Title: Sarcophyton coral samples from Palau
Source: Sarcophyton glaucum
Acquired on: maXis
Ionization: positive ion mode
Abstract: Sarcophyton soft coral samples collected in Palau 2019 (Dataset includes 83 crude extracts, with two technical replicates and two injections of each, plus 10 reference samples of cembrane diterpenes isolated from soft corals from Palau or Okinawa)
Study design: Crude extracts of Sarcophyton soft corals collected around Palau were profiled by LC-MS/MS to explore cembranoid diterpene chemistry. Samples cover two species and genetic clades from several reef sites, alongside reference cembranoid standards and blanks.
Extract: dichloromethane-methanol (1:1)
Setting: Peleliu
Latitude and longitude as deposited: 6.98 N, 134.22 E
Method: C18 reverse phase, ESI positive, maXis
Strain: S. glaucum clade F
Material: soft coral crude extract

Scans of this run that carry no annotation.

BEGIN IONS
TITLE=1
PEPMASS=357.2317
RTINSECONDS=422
357.2318 100
355.2154 23
355.1797 5
220.9198 4
157.0779 4
197.1183 3
90.9488 3
299.1982 3
112.9668 2
121.0405 2
181.0814 2
253.1834 2
155.0634 2
153.0462 2
104.9400 2
311.1716 2
142.0579 2
120.9746 2
355.2682 2
185.1091 2
341.1496 2
161.0741 2
END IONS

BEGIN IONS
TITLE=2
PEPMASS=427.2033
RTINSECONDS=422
427.2038 100
367.1804 83
368.1822 13
145.0787 4
369.1846 4
84.9998 3
239.1639 3
385.1901 3
203.0872 3
213.1139 2
147.0953 2
335.1512 2
107.0582 2
187.0514 2
93.0422 2
213.1535 2
225.1112 2
159.0944 2
267.1649 2
END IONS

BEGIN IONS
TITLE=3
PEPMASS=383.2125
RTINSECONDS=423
383.2122 100
159.0980 6
325.1960 5
264.2571 4
123.0922 4
133.0414 4
341.1864 4
340.1905 4
311.1766 3
116.0813 3
359.2132 3
END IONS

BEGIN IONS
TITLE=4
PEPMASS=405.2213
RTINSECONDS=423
151.0538 100
343.1867 74
239.1635 68
295.1554 52
183.0979 51
267.1588 46
181.0813 45
155.0647 38
105.0418 33
197.1137 33
313.1689 31
131.0620 26
145.0777 26
169.0833 25
173.0763 25
165.0711 25
149.0749 24
161.0755 24
143.0627 23
285.1723 23
133.0765 22
185.1132 20
END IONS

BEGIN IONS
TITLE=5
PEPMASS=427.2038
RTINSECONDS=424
367.1799 100
427.2037 96
368.1824 18
105.0441 8
239.1657 5
369.1884 5
203.0857 4
109.0757 4
159.0980 3
169.0819 3
385.1951 3
187.0567 3
145.0791 3
335.1548 3
98.9570 3
143.0640 3
119.0555 3
295.1553 3
201.0729 3
155.0662 2
249.1493 2
157.0824 2
END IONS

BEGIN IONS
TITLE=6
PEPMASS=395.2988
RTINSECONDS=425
144.0582 100
165.0710 36
151.0534 17
152.0561 9
166.0735 9
337.2079 8
343.1873 6
355.2139 6
147.0966 5
91.0260 5
185.1108 5
145.0627 5
150.0480 5
123.0579 4
143.0611 4
173.0780 4
197.1181 4
154.9204 4
94.0452 4
135.0929 4
255.1971 4
86.0668 4
END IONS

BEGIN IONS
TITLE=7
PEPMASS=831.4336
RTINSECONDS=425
831.4340 100
771.4117 20
427.2039 12
711.3897 11
367.1806 11
772.4155 10
712.3930 5
428.2076 3
773.4191 3
368.1843 3
667.3984 2
713.3958 1
727.4210 1
668.4009 1
728.4236 1
774.4219 1
END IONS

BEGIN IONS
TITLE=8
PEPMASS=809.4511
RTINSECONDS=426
313.1693 100
295.1577 33
285.1729 29
345.1967 24
314.1726 23
267.1610 21
239.1645 19
331.1806 15
257.1767 12
579.3460 10
639.3682 10
607.3421 10
299.1888 10
625.3530 9
657.3810 9
597.3579 8
327.1856 8
346.2005 7
296.1608 7
235.0966 7
285.1369 7
187.0561 7
END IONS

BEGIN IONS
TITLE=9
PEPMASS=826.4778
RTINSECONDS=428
771.4111 100
427.2041 55
711.3892 54
367.1802 47
772.4152 16
667.3978 9
712.3940 9
313.1698 8
727.4214 6
428.2074 5
368.1841 4
295.1585 3
285.1719 2
267.1622 2
END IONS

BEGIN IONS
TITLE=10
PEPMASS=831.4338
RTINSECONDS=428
831.4340 100
771.4122 21
427.2043 14
367.1807 13
711.3893 11
772.4153 11
712.3934 5
428.2082 4
368.1845 3
773.4200 3
667.3980 2
713.3960 1
727.4203 1
668.3999 1
513.3367 1
728.4281 1
774.4207 1
429.2112 1
END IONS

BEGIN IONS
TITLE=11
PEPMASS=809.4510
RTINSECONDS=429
313.1695 100
285.1732 34
295.1580 31
345.1969 24
267.1618 22
314.1730 20
239.1654 19
331.1812 15
184.0539 13
299.1890 9
607.3406 9
257.1779 9
597.3594 8
579.3425 8
327.1857 8
639.3668 8
657.3835 8
249.1491 8
215.0904 7
296.1617 7
235.0988 7
267.1249 7
END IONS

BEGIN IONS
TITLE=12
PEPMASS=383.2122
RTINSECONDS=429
383.2124 100
163.9579 8
105.0447 8
145.9442 5
323.1885 5
269.0712 4
116.0860 3
373.2481 3
147.0924 3
159.0947 3
204.8936 3
117.9340 3
186.1171 3
93.0408 3
218.0922 3
END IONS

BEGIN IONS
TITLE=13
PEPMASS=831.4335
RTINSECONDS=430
831.4331 100
771.4114 20
427.2040 14
367.1804 11
772.4152 10
711.3890 10
712.3906 4
428.2076 4
513.3362 4
368.1849 3
773.4182 3
667.4014 2
713.3969 1
514.3428 1
727.4225 1
668.4042 1
728.4238 1
184.0545 1
774.4274 1
429.2122 1
END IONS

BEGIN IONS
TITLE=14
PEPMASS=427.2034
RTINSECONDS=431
367.1790 100
427.2033 99
368.1856 19
203.0875 5
369.1864 4
131.0618 3
267.1617 3
343.1871 3
143.0647 3
81.0413 3
159.0940 3
212.0984 3
373.2506 3
295.1583 2
239.1692 2
147.0573 2
98.9545 2
171.0955 2
240.1653 2
END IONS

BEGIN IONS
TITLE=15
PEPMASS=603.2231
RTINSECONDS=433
603.2220 100
527.2038 78
499.2090 75
498.2015 52
528.2072 33
500.2140 32
544.2056 14
501.2235 13
529.2186 12
520.2060 12
483.2092 12
529.1920 11
543.2009 8
526.1973 8
530.1868 7
482.2091 7
484.1829 6
525.1895 5
516.2229 5
545.2091 4
548.2101 4
485.1939 4
END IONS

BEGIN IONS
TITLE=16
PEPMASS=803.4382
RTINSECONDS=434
803.4373 100
399.2071 22
743.4149 19
427.2032 13
744.4186 11
367.1804 7
400.2121 6
184.0545 5
745.4255 5
428.2057 4
401.2189 3
800.6046 3
368.1836 2
801.4318 2
801.6091 2
746.4230 2
385.1897 1
699.4227 1
104.0812 1
700.4302 1
343.1860 1
349.2020 1
END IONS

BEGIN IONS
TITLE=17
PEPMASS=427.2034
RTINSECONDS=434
367.1807 100
427.2039 95
368.1832 30
97.0367 5
109.0397 5
385.1878 4
157.0807 4
253.1837 3
133.0819 3
105.0439 3
84.9994 3
185.0800 3
203.0884 3
135.0549 3
271.1923 3
131.0615 2
107.0577 2
119.0610 2
184.0519 2
83.0558 2
159.0609 2
197.1127 2
END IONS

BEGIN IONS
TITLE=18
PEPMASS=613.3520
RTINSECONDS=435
553.3276 100
611.4133 52
319.1927 39
554.3328 37
225.1491 34
211.1314 34
121.0762 32
183.0971 27
171.0966 26
157.0804 25
199.0960 25
133.0781 24
169.0789 22
121.0393 21
145.0779 20
173.1118 19
221.1164 19
199.1300 18
159.0974 17
263.1324 17
535.3138 16
259.1341 16
END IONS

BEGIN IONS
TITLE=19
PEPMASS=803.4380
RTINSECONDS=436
803.4373 100
743.4152 21
744.4200 12
399.2078 11
427.2030 4
745.4241 4
400.2117 3
184.0532 3
367.1793 2
428.2106 1
800.6075 1
801.6049 1
699.4280 1
801.4257 1
746.4260 1
368.1819 1
700.4299 1
401.2159 1
END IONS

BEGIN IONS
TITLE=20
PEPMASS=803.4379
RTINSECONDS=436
803.4377 100
743.4160 31
744.4184 16
399.2074 12
745.4216 4
427.2031 3
400.2101 3
367.1806 3
184.0539 2
746.4327 1
699.4286 1
800.6121 1
401.2119 1
428.2086 1
368.1849 1
END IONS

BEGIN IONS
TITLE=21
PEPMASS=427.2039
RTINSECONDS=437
367.1808 100
427.2032 90
368.1828 18
267.1612 4
385.1929 4
239.1720 4
149.1111 3
185.1121 3
175.0923 3
133.0766 3
142.0540 3
369.1862 3
335.1528 3
353.1970 3
157.0804 2
187.0527 2
197.1142 2
145.0782 2
171.0960 2
173.0770 2
END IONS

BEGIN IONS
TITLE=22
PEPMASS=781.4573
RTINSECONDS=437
313.1695 100
345.1965 45
285.1742 44
295.1580 38
314.1729 28
257.1768 27
267.1618 25
607.3430 21
579.3429 20
184.0545 19
597.3511 17
239.1658 17
657.3806 16
639.3704 15
611.3759 15
625.3530 14
561.3361 14
331.1813 12
346.2021 11
551.3498 11
580.3530 11
621.3559 10
END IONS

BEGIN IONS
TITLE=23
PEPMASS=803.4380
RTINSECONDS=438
803.4389 100
743.4158 33
399.2082 18
744.4193 15
745.4230 6
367.1804 5
427.2034 5
400.2098 4
184.0546 2
699.4244 2
428.2121 1
401.2180 1
746.4330 1
800.6094 1
385.1906 1
700.4327 1
368.1863 1
801.6141 1
END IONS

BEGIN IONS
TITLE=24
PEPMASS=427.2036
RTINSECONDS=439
427.2040 100
367.1795 97
368.1837 17
239.1657 5
133.0779 4
285.1733 4
165.0708 3
183.0983 3
159.0959 3
295.1599 3
109.0745 3
385.2000 3
143.0626 3
145.0798 3
95.0573 2
119.0602 2
155.0643 2
335.1595 2
395.1705 2
371.1857 2
215.0891 2
203.0898 2
END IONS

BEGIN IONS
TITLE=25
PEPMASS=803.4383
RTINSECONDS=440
803.4369 100
743.4163 27
399.2072 20
744.4182 14
427.2018 12
367.1789 8
400.2098 7
385.1906 7
184.0552 7
745.4275 5
800.6060 4
428.2076 3
699.4227 3
801.6068 3
801.4260 2
368.1835 2
104.0790 2
401.2214 2
443.1970 1
355.2163 1
700.4236 1
746.4214 1
END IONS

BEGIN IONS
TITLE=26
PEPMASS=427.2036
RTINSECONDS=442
367.1804 100
427.2038 91
368.1845 17
385.1896 5
425.2783 5
267.1619 4
369.1881 3
185.1140 3
295.1579 3
123.0918 3
143.0639 3
239.1651 3
115.0632 3
147.0951 3
129.0448 3
184.0525 2
149.0720 2
121.0766 2
145.0795 2
183.0980 2
187.0526 2
END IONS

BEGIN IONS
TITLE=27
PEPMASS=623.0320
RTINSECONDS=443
623.0325 100
540.0041 81
477.9855 30
558.0143 27
393.9636 17
475.9906 16
455.9823 14
413.9709 12
415.9660 12
331.9439 10
541.0061 9
351.9516 7
457.9794 5
289.9319 5
END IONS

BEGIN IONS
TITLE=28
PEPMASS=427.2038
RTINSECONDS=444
367.1800 100
427.2031 91
424.3173 21
368.1827 15
425.3199 9
425.2781 6
115.0613 4
360.3126 4
267.1558 3
203.0865 3
369.1857 3
385.1906 3
161.0741 3
183.0982 2
107.0609 2
327.2485 2
184.0532 2
159.0971 2
END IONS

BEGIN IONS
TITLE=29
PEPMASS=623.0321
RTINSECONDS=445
623.0318 100
540.0038 79
477.9851 28
558.0147 24
393.9640 17
475.9901 17
455.9843 15
413.9718 11
415.9670 10
541.0091 10
331.9432 8
351.9537 6
289.9321 5
457.9768 4
353.9463 4
END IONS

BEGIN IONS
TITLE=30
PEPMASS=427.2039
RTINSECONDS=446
424.3155 100
425.3195 38
360.3145 14
427.2036 11
367.1796 9
136.0498 6
150.0676 6
361.3176 4
178.1009 3
409.2911 3
220.1523 3
368.1834 2
290.2340 2
END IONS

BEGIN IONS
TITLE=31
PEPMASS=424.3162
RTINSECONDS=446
424.3159 100
360.3150 15
136.0501 7
150.0671 4
361.3188 3
409.2922 3
220.1514 3
178.1016 3
206.1335 2
346.2992 2
367.1797 1
109.0239 1
276.2180 1
248.1846 1
290.2326 1
137.0554 1
410.2955 1
221.1531 1
95.0064 1
151.0711 1
END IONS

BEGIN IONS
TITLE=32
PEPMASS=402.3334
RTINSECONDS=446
338.3326 100
339.3361 21
108.0217 10
340.3400 2
END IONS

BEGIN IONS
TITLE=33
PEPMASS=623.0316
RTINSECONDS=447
623.0324 100
540.0042 82
477.9863 29
558.0157 27
393.9641 18
455.9836 16
475.9891 16
415.9670 11
413.9705 9
541.0052 8
331.9454 8
351.9512 6
457.9766 5
289.9320 5
353.9481 4
478.9806 4
END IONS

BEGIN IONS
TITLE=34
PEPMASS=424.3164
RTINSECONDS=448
424.3163 100
360.3153 13
136.0500 7
150.0672 6
361.3192 4
220.1519 3
409.2916 3
178.1012 3
206.1346 2
346.3001 2
248.1841 1
290.2339 1
109.0235 1
276.2181 1
367.1805 1
137.0557 1
410.2953 1
422.2997 1
221.1549 1
151.0706 1
END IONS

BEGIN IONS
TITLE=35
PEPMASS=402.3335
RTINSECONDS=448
338.3324 100
339.3361 21
108.0217 12
151.0538 4
340.3376 2
END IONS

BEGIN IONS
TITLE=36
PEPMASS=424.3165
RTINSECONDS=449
424.3165 100
360.3154 16
367.1806 9
136.0504 9
150.0672 8
220.1512 5
361.3200 3
178.1009 3
409.2944 3
206.1349 2
346.3023 2
109.0233 2
410.2956 1
290.2353 1
137.0550 1
248.1838 1
368.1853 1
276.2184 1
267.1610 1
207.1394 1
422.3005 1
122.0336 1
END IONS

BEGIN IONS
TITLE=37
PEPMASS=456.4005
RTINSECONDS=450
456.4001 100
84.9994 66
397.3240 14
144.0796 10
398.3278 5
86.0024 3
295.2875 3
313.3008 2
95.0566 1
END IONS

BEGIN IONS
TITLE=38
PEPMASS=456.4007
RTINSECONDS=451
456.4001 100
84.9993 65
397.3241 14
144.0779 9
398.3264 8
86.0027 4
295.2877 4
95.0578 3
145.0836 2
111.0909 2
184.0545 2
123.0922 2
165.0732 1
313.2990 1
END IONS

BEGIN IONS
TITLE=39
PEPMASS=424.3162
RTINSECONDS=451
424.3163 100
367.1811 26
360.3160 14
136.0492 8
150.0673 4
220.1518 4
361.3192 4
368.1863 3
409.2912 3
206.1349 2
295.1579 2
109.0231 2
178.0990 2
290.2339 2
133.0788 1
347.3043 1
81.0401 1
121.0765 1
248.1846 1
108.0168 1
343.1804 1
145.0821 1
END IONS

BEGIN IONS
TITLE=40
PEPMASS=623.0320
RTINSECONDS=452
623.0321 100
540.0045 77
477.9851 28
558.0145 26
475.9898 16
393.9644 15
455.9836 14
541.0071 9
413.9719 9
415.9680 9
331.9441 7
351.9510 4
289.9324 4
457.9796 4
END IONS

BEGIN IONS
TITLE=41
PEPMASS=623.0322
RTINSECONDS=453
623.0316 100
540.0039 76
477.9847 30
558.0158 25
393.9637 17
475.9901 16
455.9830 14
413.9714 9
415.9666 9
541.0073 8
331.9445 8
351.9512 6
289.9326 6
457.9761 4
559.0192 4
339.2776 4
END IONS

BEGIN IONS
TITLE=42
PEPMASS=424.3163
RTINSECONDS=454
367.1808 100
424.3155 87
368.1854 11
360.3158 10
220.1510 6
385.1934 5
136.0500 5
206.1347 5
197.1136 4
267.1632 4
361.3199 4
150.0649 4
409.2978 4
81.0418 3
155.0633 3
225.1442 3
159.0947 3
169.0831 3
178.0977 3
181.0831 3
239.1636 3
295.1542 3
END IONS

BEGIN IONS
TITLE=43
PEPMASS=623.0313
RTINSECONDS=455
623.0318 100
540.0037 85
477.9846 32
558.0162 28
475.9893 19
393.9639 18
455.9828 16
413.9710 12
331.9448 11
415.9664 11
541.0067 10
351.9515 6
289.9313 5
353.9472 4
290.9131 4
END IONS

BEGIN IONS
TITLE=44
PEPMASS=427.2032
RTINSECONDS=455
367.1793 100
427.2015 99
424.3151 27
368.1846 18
425.3167 10
169.0836 5
135.0943 5
187.0571 4
385.1904 4
149.0743 4
360.3132 4
136.0504 4
269.1736 4
133.0771 3
105.0435 3
267.1625 3
171.0967 3
203.0832 3
197.1152 3
209.1154 3
369.1921 3
157.0795 3
END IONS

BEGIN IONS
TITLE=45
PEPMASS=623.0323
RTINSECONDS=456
623.0322 100
540.0048 77
477.9852 30
558.0141 25
393.9635 18
475.9886 17
455.9833 16
415.9669 13
413.9714 12
331.9449 10
541.0055 8
351.9498 7
457.9788 6
289.9318 5
353.9467 4
269.9245 4
291.9282 4
END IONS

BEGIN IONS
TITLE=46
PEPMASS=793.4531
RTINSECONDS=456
793.4529 100
445.2153 50
184.0544 42
446.2182 11
385.1917 6
731.5005 6
386.1956 5
790.5763 4
146.9603 3
732.5026 3
791.5779 2
447.2242 2
185.0570 2
607.5078 2
733.5139 1
427.2102 1
387.1971 1
END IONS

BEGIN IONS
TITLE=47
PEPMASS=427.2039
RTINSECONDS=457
427.2037 100
367.1799 92
368.1830 19
424.3139 10
239.1639 7
425.3168 6
165.0655 3
145.0794 3
149.0736 3
385.1904 3
419.1638 3
369.1919 3
267.1610 2
131.0611 2
199.1322 2
209.1144 2
220.9207 2
147.0552 2
187.0966 2
360.3174 2
335.1470 2
95.0555 2
END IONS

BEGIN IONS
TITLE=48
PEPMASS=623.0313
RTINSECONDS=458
623.0318 100
540.0043 83
477.9851 32
558.0158 25
393.9640 19
475.9883 18
455.9832 14
415.9669 10
413.9716 10
541.0071 8
331.9448 8
351.9529 6
289.9302 5
457.9783 5
478.9804 4
END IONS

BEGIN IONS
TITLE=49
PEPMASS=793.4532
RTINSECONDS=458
184.0544 100
793.4531 45
445.2150 24
385.1918 9
731.5036 9
790.5755 7
446.2174 6
732.5045 6
386.1935 5
185.0575 5
791.5809 5
146.9597 5
607.5040 3
733.5155 2
86.0668 2
608.5097 2
END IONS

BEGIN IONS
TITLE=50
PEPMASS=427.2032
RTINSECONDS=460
427.2039 100
367.1806 84
368.1853 19
369.1871 6
332.2095 4
331.2053 4
157.0829 4
385.1918 4
424.3128 3
239.1645 3
314.2006 3
159.0988 3
296.1810 3
313.1969 3
395.1743 3
229.1095 3
171.0952 3
184.0535 3
183.0987 2
425.3223 2
119.0627 2
169.0824 2
END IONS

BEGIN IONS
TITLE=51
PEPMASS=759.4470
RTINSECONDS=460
759.4466 100
699.4241 40
700.4282 24
757.4326 10
184.0547 10
367.1792 10
427.2034 10
355.2159 7
701.4299 6
413.1867 5
697.4108 4
655.4349 4
428.2097 4
368.1842 2
426.1949 2
369.1966 2
656.4362 2
385.1914 2
698.4096 2
399.2064 1
371.2103 1
353.1598 1
END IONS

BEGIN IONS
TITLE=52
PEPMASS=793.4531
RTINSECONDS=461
793.4535 100
445.2148 70
184.0545 58
385.1914 26
446.2183 20
386.1947 18
731.5015 8
790.5744 5
732.5044 5
371.2112 4
387.1993 4
146.9603 4
791.5793 3
447.2209 3
607.5049 3
185.0578 3
367.1790 2
427.2041 2
733.5148 2
791.4498 2
585.5250 2
END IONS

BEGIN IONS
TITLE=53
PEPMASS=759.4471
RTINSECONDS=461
759.4474 100
699.4252 42
700.4288 22
757.4319 10
427.2039 10
367.1805 10
184.0543 9
355.2159 8
701.4335 6
697.4091 4
655.4330 4
656.4356 3
359.2097 2
428.2066 2
698.4149 2
368.1821 2
385.1907 2
413.1864 2
356.2221 2
426.1935 2
702.4376 1
349.1904 1
END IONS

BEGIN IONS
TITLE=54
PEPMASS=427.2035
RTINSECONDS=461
367.1795 100
427.2032 85
368.1839 19
369.1839 4
332.2071 3
424.3155 3
239.1606 3
157.0815 3
171.1004 3
267.1592 3
135.0950 2
189.1032 2
169.0810 2
249.1508 2
385.1870 2
295.1563 2
203.0886 2
END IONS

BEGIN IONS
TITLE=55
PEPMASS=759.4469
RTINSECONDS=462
759.4462 100
699.4255 49
700.4277 26
184.0541 19
427.2044 15
355.2147 13
757.4302 11
367.1786 10
701.4353 8
428.2088 6
385.1920 6
697.4117 6
399.2061 5
698.4109 4
655.4284 3
356.2187 3
368.1844 3
359.2116 3
426.1994 2
185.0576 2
369.1955 2
443.2014 2
END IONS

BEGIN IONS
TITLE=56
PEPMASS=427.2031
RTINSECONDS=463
427.2038 100
367.1801 86
368.1820 22
424.3119 7
203.0897 6
133.0754 6
314.1987 4
385.1855 4
119.0614 4
369.1913 4
157.0778 4
267.1631 3
184.0538 3
184.1008 3
147.0940 3
183.0998 3
180.0871 3
335.1591 3
185.1168 3
368.3815 3
107.0576 3
351.1848 2
END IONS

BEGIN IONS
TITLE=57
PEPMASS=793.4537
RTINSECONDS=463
184.0545 100
385.1913 39
386.1949 30
793.4542 30
445.2137 15
731.5020 9
387.1997 8
790.5726 8
732.5038 7
791.5710 5
146.9587 5
427.2052 4
428.2101 4
185.0581 4
607.5056 4
368.1808 3
446.2194 2
733.5150 2
86.0675 2
END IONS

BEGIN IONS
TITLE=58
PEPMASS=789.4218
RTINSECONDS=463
385.1910 100
386.1941 22
731.4995 10
427.2033 9
367.1804 5
184.0550 5
445.2165 5
732.5067 5
387.1988 3
146.9590 3
607.5085 3
428.2094 3
787.4445 3
END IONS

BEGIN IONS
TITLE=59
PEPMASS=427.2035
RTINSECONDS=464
367.1794 100
427.2034 98
368.1837 21
385.1874 6
147.0580 5
424.3155 5
131.0636 5
119.0611 4
184.0539 4
179.0862 4
155.0640 3
335.1591 3
395.1693 3
157.0833 3
165.0733 3
203.0853 3
145.0811 3
129.0469 3
135.0935 3
318.1578 3
339.1849 3
93.0431 3
END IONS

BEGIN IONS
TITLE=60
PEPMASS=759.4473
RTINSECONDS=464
759.4463 100
699.4229 34
184.0548 30
757.4343 26
427.2034 24
700.4299 22
428.2108 19
367.1788 16
697.4056 11
355.2159 8
698.4166 7
369.1931 6
356.1865 6
701.4376 4
261.0976 4
368.1806 4
429.2181 4
185.0584 4
385.1899 4
357.1896 3
426.1906 3
413.1818 3
END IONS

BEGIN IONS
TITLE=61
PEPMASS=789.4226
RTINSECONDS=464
385.1915 100
731.5012 38
386.1957 27
445.2158 27
184.0548 24
787.4422 15
427.2042 14
732.5025 14
146.9595 11
367.1783 10
428.2081 8
607.5046 7
733.5061 6
387.2001 5
446.2225 4
585.5215 4
608.5057 3
368.1844 3
728.4204 3
727.4125 3
86.0667 2
313.1709 2
END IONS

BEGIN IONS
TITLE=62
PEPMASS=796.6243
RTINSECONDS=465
184.0544 100
793.4526 23
794.4560 15
445.2139 11
185.0571 7
796.6219 7
446.2167 3
794.6077 2
END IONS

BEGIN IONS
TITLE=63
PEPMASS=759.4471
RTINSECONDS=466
759.4479 100
699.4255 37
700.4296 19
367.1813 13
757.4341 12
427.2023 12
184.0553 11
355.2156 10
697.4075 5
701.4324 5
428.2075 4
698.4182 4
368.1848 3
655.4312 2
356.2209 2
429.2112 2
353.2000 2
656.4373 2
369.1916 2
426.2008 1
261.0965 1
185.0592 1
END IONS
